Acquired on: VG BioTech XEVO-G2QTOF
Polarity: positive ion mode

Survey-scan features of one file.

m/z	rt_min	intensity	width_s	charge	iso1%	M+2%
99.094	11.81	3.7e2	0	-	-	-
338.342	11.81	6.7e2	4	-	-	-
251.186	11.81	6.2e2	2	-	-	-
187.126	11.81	3.5e2	1	-	-	-
382.314	11.82	4.1e2	1	-	-	-
259.152	11.82	3.4e2	0	-	-	-
130.160	11.83	4.2e2	1	-	-	-
252.218	11.83	3.9e2	1	-	-	-
187.128	11.83	3.4e2	1	-	-	-
245.116	11.83	4.6e2	1	-	-	-
606.282	11.84	4.6e2	3	-	-	-
382.319	11.84	3.6e2	4	-	-	-
114.092	11.84	5.2e2	1	-	-	-
85.079	11.85	4.8e2	1	-	-	-
182.194	11.85	3.4e2	1	-	-	-
245.115	11.85	4.1e2	2	-	-	-
259.154	11.85	3.6e2	3	-	-	-
607.295	11.86	5.4e2	3	1	42	-
279.098	11.86	7.4e2	1	-	-	-
124.088	11.88	3.5e2	1	-	-	-
338.342	11.89	5.7e2	2	1	24	-
85.077	11.89	5.6e2	2	-	-	-
103.130	11.89	3.2e2	1	-	-	-
139.124	11.89	5.0e2	2	-	-	-
103.132	11.90	4.8e2	3	-	-	-
124.086	11.90	3.1e2	1	-	-	-
190.960	11.90	5.7e2	2	-	-	-
190.954	11.91	3.5e2	1	-	-	-
171.151	11.91	6.2e2	4	-	-	-
338.341	11.92	5.4e2	2	1	13	-
130.160	11.92	4.6e2	2	-	-	-
245.117	11.93	4.8e2	3	-	-	-
174.128	11.94	4.5e2	6	-	-	-
271.151	11.94	3.4e2	0	-	-	-
99.093	11.94	3.5e2	2	-	-	-
103.132	11.96	4.3e2	4	-	-	-
158.097	11.96	4.1e2	6	-	-	-
251.186	11.97	6.8e2	8	-	-	-
88.076	11.97	5.0e2	3	-	-	-
382.317	11.97	4.6e2	5	-	-	-
